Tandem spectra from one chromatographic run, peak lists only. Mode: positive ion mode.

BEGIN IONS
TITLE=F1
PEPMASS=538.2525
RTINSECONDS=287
126.0152 24
148.0038 112
149.1626 20
150.0034 23
159.1151 22
167.0852 24
175.1489 24
198.1105 22
201.1626 38
236.0514 32
248.0882 23
250.0936 24
254.1858 21
255.2153 21
355.1852 28
395.2433 22
399.3215 24
402.3447 21
413.2678 20
459.3100 82
464.2796 32
484.2454 58
485.2523 37
502.1864 62
502.2316 109
503.2430 47
504.2551 27
520.0599 23
520.2357 245
521.1912 39
521.2442 68
522.2208 32
534.1897 21
536.2142 38
536.2472 27
538.2515 999
END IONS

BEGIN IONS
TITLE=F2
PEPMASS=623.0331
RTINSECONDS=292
125.9909 41
204.9734 40
269.9362 48
274.9281 43
287.9464 51
289.9436 77
290.9248 42
291.9374 41
309.9521 37
311.9457 40
329.9569 43
331.9521 137
351.9555 91
353.9562 59
373.9547 47
393.9704 223
395.9695 40
413.9763 163
415.9706 133
416.9559 33
455.9885 213
457.9819 66
475.9943 258
477.9869 391
478.9884 67
540.0071 999
541.0099 129
558.0185 327
559.0195 37
623.0336 948
END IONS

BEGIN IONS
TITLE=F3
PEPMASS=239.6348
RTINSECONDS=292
105.0713 86
107.0803 104
108.0126 181
109.1023 69
119.0864 88
121.0995 35
123.0821 34
126.0209 999
128.0180 79
130.0794 54
131.0808 62
133.1026 310
134.1069 45
135.1189 34
143.0861 142
145.1009 33
146.1043 33
147.0818 52
147.1195 94
157.1012 81
158.1018 40
159.1229 55
160.0908 39
161.0956 107
161.1341 42
163.1255 33
169.1031 53
173.0950 187
175.1106 124
177.1224 41
187.1100 37
189.1631 100
195.1219 33
197.1314 47
199.1455 91
211.1430 56
END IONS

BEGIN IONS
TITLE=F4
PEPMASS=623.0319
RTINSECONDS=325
125.9916 41
204.9735 46
245.9351 35
287.9492 50
289.9469 98
291.9401 38
311.9518 37
329.9527 64
331.9516 126
333.9500 45
351.9609 100
353.9525 64
373.9604 45
391.9740 44
393.9668 273
395.9654 64
413.9331 36
413.9785 175
414.9686 40
415.9699 140
455.9899 215
457.9873 60
475.9938 230
477.9876 382
478.9729 51
478.9970 45
494.0055 50
540.0054 999
541.0089 150
558.0148 367
559.0156 48
623.0320 906
END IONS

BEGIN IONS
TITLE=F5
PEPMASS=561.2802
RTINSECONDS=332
97.1033 35
121.1067 50
126.0209 50
142.9377 999
144.9375 89
145.0961 53
148.0036 70
149.1301 40
162.1317 34
185.1100 52
189.1595 39
197.1297 35
201.1705 37
213.1680 120
255.2066 41
258.0414 34
273.1092 43
291.1414 36
291.2068 36
307.2360 35
341.0074 36
347.2726 55
357.2355 47
377.2390 34
385.3388 71
421.3002 36
439.3213 61
441.3261 83
464.4609 36
506.3213 46
526.2211 44
528.3083 76
559.2597 45
END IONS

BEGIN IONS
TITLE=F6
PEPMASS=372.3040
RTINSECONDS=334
95.0720 50
100.9721 66
107.0853 83
109.1000 132
129.0732 49
135.1074 95
144.0623 93
144.1000 400
145.1081 200
147.1117 56
149.1299 79
156.1474 51
161.1319 54
162.1159 79
173.1330 54
184.0765 49
187.1427 80
191.0823 56
199.1420 66
200.1517 51
211.2045 311
229.2031 86
237.0802 56
243.2086 48
254.1963 49
255.2095 51
265.9380 54
313.2363 460
314.2313 140
321.2455 48
329.9535 49
331.9844 62
343.1677 48
355.1910 70
357.2741 85
372.3086 999
END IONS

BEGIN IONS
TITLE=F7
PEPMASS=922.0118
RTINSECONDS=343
170.1130 34
184.0806 37
439.2807 29
644.0246 34
922.0135 999
END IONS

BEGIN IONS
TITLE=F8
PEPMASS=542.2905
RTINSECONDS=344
119.0903 37
125.0057 59
142.9391 83
143.0867 53
148.0034 639
149.0026 69
149.1306 39
150.0136 42
159.1195 39
184.0720 999
185.0822 49
201.1648 54
229.1891 39
231.1274 37
235.1763 36
255.1744 40
297.2556 34
338.1671 39
339.2470 38
394.2143 34
416.2870 164
417.2732 175
418.2520 43
418.2847 63
435.2400 35
441.3195 80
442.3325 55
457.2881 36
524.2883 43
539.2413 34
540.2515 58
542.2861 180
END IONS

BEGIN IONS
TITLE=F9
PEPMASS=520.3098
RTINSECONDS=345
104.1056 104
126.0202 99
135.1149 100
137.0909 68
145.1008 116
147.1175 84
148.0022 132
157.1023 82
159.1155 169
161.0949 73
163.1497 108
173.0946 127
173.1156 78
175.1051 69
177.1279 65
184.0743 999
185.0751 119
185.1333 69
189.1266 105
191.1839 68
197.1290 67
201.1534 111
208.0678 100
215.1413 65
215.1771 65
225.1591 76
241.2036 65
253.1973 78
259.2079 66
269.1917 156
297.2228 123
367.2966 79
377.2737 153
395.2913 206
464.2682 80
502.3051 113
END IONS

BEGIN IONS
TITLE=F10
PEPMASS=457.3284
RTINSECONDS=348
121.0310 689
134.1122 809
149.1342 889
186.9037 700
213.1586 700
241.0778 889
271.2442 959
343.1722 670
350.0322 670
395.2971 999
END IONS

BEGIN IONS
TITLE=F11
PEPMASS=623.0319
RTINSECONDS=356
125.9908 42
245.9394 45
248.9788 39
269.9372 60
287.9467 61
289.9432 89
309.9405 36
311.9478 57
331.9515 146
333.9519 40
351.9543 47
353.9551 56
391.9683 36
393.9720 233
395.9668 55
413.9773 206
415.9668 127
416.9568 45
455.9860 216
457.9847 82
475.9923 234
476.9913 39
477.9889 400
478.9768 43
540.0059 999
541.0169 97
558.0188 353
559.0063 43
623.0327 944
END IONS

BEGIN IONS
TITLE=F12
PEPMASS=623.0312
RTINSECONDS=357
204.9730 43
267.9404 36
268.9891 31
269.9338 43
287.9398 34
289.9437 85
290.9203 43
291.9413 35
309.9530 36
329.9619 49
331.9525 141
332.9380 34
333.9433 47
349.9585 31
351.9608 114
352.9564 31
353.9532 67
373.9589 60
393.9703 220
395.9663 66
411.9758 33
413.9786 206
415.9754 125
416.9579 51
455.9878 236
457.9826 77
475.9948 228
477.0006 31
477.9867 467
478.9834 50
526.2487 30
540.0064 999
541.0068 97
558.0172 301
559.0247 44
623.0287 912
END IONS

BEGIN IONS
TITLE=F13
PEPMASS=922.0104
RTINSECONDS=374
184.0733 57
226.9609 38
301.1430 40
311.1580 37
338.7660 30
421.2393 53
462.2574 33
510.7563 32
644.0034 114
678.9436 31
742.9492 30
922.0161 999
END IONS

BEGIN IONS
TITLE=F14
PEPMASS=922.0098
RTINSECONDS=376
143.1136 54
184.0553 39
196.8611 37
238.1691 41
300.2963 38
301.1208 49
301.1500 38
366.3268 37
789.9644 42
843.0494 41
922.0162 999
END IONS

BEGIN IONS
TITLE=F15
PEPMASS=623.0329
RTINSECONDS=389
125.9886 40
245.9387 56
269.9326 39
287.9409 41
289.9425 91
290.9250 60
291.9330 50
292.9235 48
309.9455 40
329.9597 43
331.9545 168
333.9543 58
349.9647 48
351.9609 76
352.9451 48
353.9453 61
373.9680 77
391.9753 49
393.9704 311
395.9644 57
413.9789 151
414.9742 44
415.9712 165
416.9602 53
455.9864 208
457.9886 99
475.9908 251
477.9113 52
477.9884 412
478.9918 54
539.8991 57
540.0021 949
541.0049 126
558.0177 301
559.0148 52
623.0330 999
END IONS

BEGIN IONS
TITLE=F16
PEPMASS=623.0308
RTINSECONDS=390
125.9934 48
204.9624 39
267.9412 36
269.9337 43
287.9504 58
289.9455 81
290.9275 58
291.9355 77
311.9492 33
329.9614 39
331.9518 109
349.9680 39
351.9601 89
352.9353 43
353.9584 63
373.9688 44
391.9837 34
393.9691 200
395.9706 32
411.9785 38
413.9787 180
414.9746 32
415.9703 157
416.9475 32
455.9368 37
455.9910 218
457.9841 59
475.9925 243
477.9878 406
478.9747 43
526.2568 36
540.0051 999
540.9990 115
558.0172 320
559.0202 48
623.0342 702
END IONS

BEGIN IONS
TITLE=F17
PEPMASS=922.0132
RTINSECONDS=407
106.9684 59
184.0750 109
301.1275 161
501.0972 60
561.9994 54
790.0002 56
922.0107 999
END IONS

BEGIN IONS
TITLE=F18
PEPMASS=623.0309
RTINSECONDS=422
125.9916 89
204.9746 64
247.9321 56
274.9292 46
287.9485 92
289.9440 71
290.9228 46
290.9411 53
291.9236 43
291.9450 43
292.9251 48
311.9541 58
329.9528 51
331.9531 142
351.9608 118
353.9547 45
371.9643 62
373.9645 43
391.9679 53
393.9653 250
394.9621 42
395.9688 89
413.9768 170
415.9773 224
455.9832 236
457.9779 54
475.9953 323
477.9147 48
477.9877 466
478.9824 52
526.2592 52
540.0059 999
541.0140 120
558.0176 398
559.0259 72
623.0309 985
END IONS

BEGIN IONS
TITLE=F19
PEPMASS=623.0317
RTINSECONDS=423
125.9915 42
245.9085 33
269.9402 64
274.9308 46
287.9461 52
289.9455 76
290.9199 36
291.9401 63
292.9282 41
309.9554 33
311.9417 33
329.9621 38
331.9520 161
333.9427 63
349.9403 35
351.9614 120
352.9355 38
353.9493 59
373.9627 57
391.9704 58
393.9656 285
395.9486 37
413.9778 175
415.9674 217
455.9911 199
457.9845 57
475.9927 253
476.9918 38
477.9866 391
478.9765 33
526.2590 40
540.0049 999
541.0095 109
558.0186 334
559.0190 60
623.0358 804
END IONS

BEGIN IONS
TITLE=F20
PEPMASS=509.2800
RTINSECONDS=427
104.0883 57
104.1046 54
184.0740 66
199.1522 45
204.1294 58
331.2234 46
353.2573 51
418.2073 55
421.1406 50
453.1537 81
453.1990 116
454.1692 84
454.2363 51
509.2778 999
END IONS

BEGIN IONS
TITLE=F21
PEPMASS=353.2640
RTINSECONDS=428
104.1096 45
125.0021 90
133.0696 55
149.0092 95
184.0720 302
185.0339 41
223.0538 96
264.2643 50
265.2739 43
295.1938 43
296.1744 41
313.2030 59
314.2050 107
314.2564 41
331.1789 59
331.2155 200
332.2265 101
333.2188 42
335.1961 66
353.2622 999
END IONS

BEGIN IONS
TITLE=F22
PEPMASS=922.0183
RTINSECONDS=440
145.0996 51
165.9434 52
184.0663 242
200.9532 63
216.9144 59
270.9804 55
301.1422 123
302.1427 57
375.1484 50
599.5071 50
666.4097 74
677.9482 59
725.5576 65
810.5789 59
840.6575 80
841.6849 131
856.5565 51
922.0089 999
END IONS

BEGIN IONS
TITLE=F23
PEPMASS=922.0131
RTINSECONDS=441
158.9654 57
184.0768 168
204.0899 73
292.9612 49
301.1309 49
420.7745 49
453.8774 51
466.1813 55
500.9794 48
677.9940 46
726.4611 53
789.9963 47
840.6393 56
841.6685 77
922.0131 999
END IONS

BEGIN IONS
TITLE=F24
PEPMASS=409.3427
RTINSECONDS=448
95.0723 80
119.0749 69
121.0985 78
123.1124 60
145.1071 91
157.1003 75
171.1146 181
173.1332 116
175.1526 58
183.1154 63
184.0336 86
184.0755 999
185.1303 84
187.1472 147
189.1623 89
201.1601 60
211.1523 84
212.1503 79
215.1805 134
229.1934 75
240.1844 62
241.0667 62
255.2119 96
264.2606 389
265.2771 80
266.2006 66
266.2916 108
269.2179 142
283.2320 68
295.2413 65
299.2304 97
361.2867 58
376.3027 74
391.3385 150
392.3405 71
409.3445 211
END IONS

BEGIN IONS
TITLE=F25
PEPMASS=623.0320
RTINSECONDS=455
267.9430 44
268.9940 43
269.9297 44
287.9512 45
289.9446 125
290.9311 62
291.9427 97
309.9346 47
311.9388 50
329.9596 51
331.9541 169
333.9478 73
351.9536 110
352.9461 67
353.9478 65
371.9669 45
373.9603 59
391.9785 48
393.9684 268
395.9725 71
413.8713 36
413.9778 239
415.9689 162
416.9639 38
455.9867 135
457.9792 48
475.9850 268
477.9907 342
478.9831 83
520.0012 36
540.0052 997
541.0105 163
558.0164 342
559.0153 50
623.0315 999
END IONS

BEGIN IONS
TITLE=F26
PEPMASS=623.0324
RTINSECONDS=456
125.9930 41
184.0769 70
191.9602 43
204.9754 42
245.9427 37
247.9375 43
248.9742 40
269.9435 62
274.9255 37
287.9456 65
289.9420 102
290.9180 45
291.9331 49
292.9171 54
309.9520 42
311.9435 43
331.9532 110
334.9405 46
351.9632 130
353.9532 46
391.9691 53
393.9620 208
395.9622 47
411.9789 66
413.9742 157
415.9673 109
455.9873 192
457.9816 83
475.9948 255
477.9872 374
526.2526 45
540.0045 999
541.0084 145
558.0177 277
559.0098 50
623.0329 807
END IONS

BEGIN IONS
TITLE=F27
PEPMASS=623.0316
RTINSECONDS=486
168.0089 44
247.9188 59
267.9430 44
287.9283 46
287.9522 53
288.9344 67
289.9408 87
290.9249 63
291.9358 64
292.9380 42
311.9401 53
329.9571 51
331.9530 140
349.9706 44
351.9642 113
353.9555 48
371.9605 40
373.9611 84
391.9598 47
393.9695 247
395.9373 44
413.9736 153
415.9657 104
416.9682 52
455.9800 142
457.9860 58
475.9905 227
477.9037 80
477.9879 324
478.9992 54
494.0135 40
540.0048 917
541.0231 73
558.0162 284
558.9978 53
623.0259 999
END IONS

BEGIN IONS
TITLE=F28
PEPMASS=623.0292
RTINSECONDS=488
125.9899 49
184.0701 49
212.9222 49
216.9212 65
250.0084 55
269.9203 60
287.9450 87
289.9446 165
290.9290 56
291.9385 51
329.9624 63
331.9352 91
333.9532 61
336.9568 50
351.9594 143
353.9422 68
373.9542 51
393.9019 54
393.9690 306
413.9734 85
415.9276 68
415.9649 230
455.9889 110
457.9833 79
475.9999 337
477.9810 379
478.9859 49
493.9860 66
496.0066 53
540.0043 999
541.0072 122
542.0097 52
557.9262 59
558.0172 316
559.0137 76
623.0326 940
END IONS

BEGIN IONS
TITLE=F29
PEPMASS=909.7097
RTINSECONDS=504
104.1117 69
110.1066 54
146.9579 87
146.9766 84
158.9699 82
167.1384 50
184.0737 80
200.9569 137
216.9256 84
218.9118 53
226.9489 176
234.1483 57
243.9362 51
260.9442 62
264.2698 53
300.8904 59
305.9808 248
306.9991 81
313.2195 55
319.2239 181
320.2219 56
362.9252 58
599.5199 54
613.4695 177
614.4658 58
615.4949 175
632.4976 57
649.5125 104
653.4695 98
655.6231 63
657.5018 80
782.5322 119
783.5560 87
832.5872 65
907.7419 59
909.7153 999
END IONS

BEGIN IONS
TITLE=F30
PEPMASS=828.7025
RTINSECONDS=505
146.9816 153
184.0740 999
185.0780 50
216.9210 28
226.9484 53
301.2034 25
341.3003 39
627.5086 32
649.5138 178
650.5059 25
773.5283 69
END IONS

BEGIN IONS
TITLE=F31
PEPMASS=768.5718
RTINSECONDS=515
120.9643 42
124.0206 38
124.1219 32
135.0006 34
146.9816 114
158.9676 108
184.0717 999
185.0713 64
186.0698 59
187.0676 35
192.0040 60
195.0052 42
200.9505 148
216.9270 59
219.1517 39
226.9435 109
226.9560 129
244.9749 63
248.0921 32
294.9326 36
341.3119 44
627.5044 37
671.4962 32
END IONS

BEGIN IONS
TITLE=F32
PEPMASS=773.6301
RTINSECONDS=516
135.0040 38
146.9857 52
156.9921 28
158.9601 117
164.0105 65
184.0391 130
184.0717 999
185.0752 49
190.9321 54
200.9512 55
216.9129 63
218.9233 35
226.9503 125
247.2432 29
291.9340 29
337.2499 37
368.8787 35
394.9528 28
438.9355 31
467.0866 37
489.3574 45
542.1171 39
588.4942 29
733.4811 37
771.4724 28
773.6187 98
END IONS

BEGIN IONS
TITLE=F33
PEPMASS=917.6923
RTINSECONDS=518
146.9829 86
150.0595 53
219.1776 118
226.9595 112
259.1690 553
260.1721 63
415.0738 88
415.1730 999
416.1823 194
471.2361 848
472.2262 183
473.2544 96
527.2967 919
528.2468 85
528.3084 301
563.2319 159
581.2212 135
582.2291 52
583.2547 77
583.3347 61
615.4942 52
619.2924 113
620.2932 106
637.2953 125
638.3034 100
675.2853 51
675.3466 133
676.3563 62
693.3091 62
731.4166 185
732.4206 72
840.6570 131
913.7138 85
914.7421 118
915.6890 131
915.7304 94
END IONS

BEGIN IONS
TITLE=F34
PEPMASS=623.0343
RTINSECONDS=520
125.9942 45
158.9704 43
186.9604 46
226.9487 104
245.9380 62
247.9200 49
248.9809 84
254.9195 58
265.9489 44
269.9392 80
287.9418 43
289.9419 84
290.9367 67
331.9475 166
349.9642 47
351.9471 60
353.9656 46
393.9698 220
394.9706 61
413.9731 122
415.9761 106
455.9809 155
457.9792 59
475.9684 153
475.9933 201
477.0039 44
477.9903 357
478.9933 63
493.9857 44
539.8751 48
540.0084 999
541.0072 121
558.0115 347
559.0108 81
602.0195 50
623.0250 840
END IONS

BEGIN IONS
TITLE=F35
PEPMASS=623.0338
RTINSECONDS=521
125.9924 49
184.0783 52
206.9644 53
216.9119 98
226.9521 71
270.9934 44
274.9401 54
289.9171 90
289.9561 56
290.9362 70
291.9366 48
331.9437 86
333.9508 47
336.9444 51
351.9534 69
352.9469 105
353.9187 53
373.9672 60
393.9699 189
394.9786 62
413.9788 160
415.9213 56
415.9659 86
434.9570 46
455.9886 162
457.9824 110
475.9720 115
475.9968 190
476.9990 48
477.9931 272
478.9854 68
540.0045 999
540.9702 66
541.0099 141
558.0201 470
623.0372 729
END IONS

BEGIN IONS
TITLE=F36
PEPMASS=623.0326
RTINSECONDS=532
135.0040 65
158.9637 123
204.9768 74
216.9256 290
226.9460 231
245.9344 106
247.9290 107
267.9491 74
274.9331 74
287.9532 77
289.9426 89
291.9362 119
309.9555 65
329.9657 65
331.9660 89
333.9609 67
350.9396 74
351.9555 98
353.9526 111
393.9551 211
395.9119 85
395.9637 123
413.9777 244
415.9774 247
455.9734 201
457.9844 104
475.9967 387
477.9434 123
477.9835 369
478.9955 69
540.0066 962
540.9619 64
541.0163 210
558.0077 394
621.4172 81
623.0409 999
END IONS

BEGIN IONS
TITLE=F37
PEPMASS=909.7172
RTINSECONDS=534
158.9650 53
176.0648 42
184.0565 41
200.9510 67
216.9248 148
226.9495 157
274.8753 39
282.2721 39
291.1912 42
318.9049 46
319.1674 70
319.2161 250
320.2172 50
320.8588 42
320.9348 38
321.2141 59
355.2344 45
370.8846 41
430.9203 48
613.4828 213
614.5003 58
615.4713 90
615.5049 147
625.4423 55
629.4728 56
641.4992 42
649.4746 60
652.4406 40
653.4581 48
653.4991 85
657.5032 44
905.7474 115
906.7538 113
907.6872 77
907.7572 101
909.7176 999
END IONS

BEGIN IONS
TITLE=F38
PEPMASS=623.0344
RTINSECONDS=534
158.9665 150
184.8890 75
216.8717 65
216.9175 107
226.9469 228
269.9277 91
274.9279 75
285.9554 78
289.9370 160
290.9255 102
309.9451 104
311.9465 91
329.9649 74
331.9529 219
351.9603 175
352.9308 67
353.9535 99
354.9477 110
373.9764 83
393.9649 326
395.9405 74
395.9668 97
413.9751 206
415.9772 326
455.9809 272
456.9868 76
457.9832 185
475.9495 115
475.9931 243
477.9807 397
478.9768 105
539.9291 96
539.9985 891
541.0170 163
558.0259 322
623.0344 999
END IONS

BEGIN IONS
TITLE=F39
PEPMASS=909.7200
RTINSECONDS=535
134.9872 64
200.9541 78
216.9179 119
226.0049 56
226.9493 207
244.9787 63
319.2088 310
320.2032 51
320.2327 79
321.1978 55
354.8651 58
355.2421 72
368.8797 63
393.2116 64
572.8539 50
593.4780 49
599.5092 52
613.4850 188
614.4819 103
615.4288 60
615.4894 178
641.4941 68
649.4503 64
653.2267 49
653.4809 64
654.4587 80
657.5129 52
778.5627 60
782.5216 58
789.6146 49
905.6743 54
905.7258 118
906.7587 257
907.6328 50
907.7485 148
909.7189 999
END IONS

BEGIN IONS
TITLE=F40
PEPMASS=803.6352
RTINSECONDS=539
125.0042 38
158.9641 37
184.0309 58
184.0737 999
184.8952 41
185.0561 37
185.0774 54
200.9536 83
208.8861 24
216.9187 74
218.9215 30
226.9539 145
264.8521 25
270.9706 44
328.8936 31
329.2427 30
339.3046 28
359.0380 37
362.9372 35
401.2041 29
446.9576 26
465.2217 29
467.0758 32
468.0995 32
519.3500 47
519.3845 46
520.3797 30
542.1312 28
543.1055 30
615.1235 25
627.5282 25
799.6129 37
800.6010 25
800.6543 28
801.6793 34
END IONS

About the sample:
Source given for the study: animalia
Instrument: maXis
Preparation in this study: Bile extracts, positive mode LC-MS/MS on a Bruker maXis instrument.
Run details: material: bile; method: positive mode LC-MS/MS, maXis
Data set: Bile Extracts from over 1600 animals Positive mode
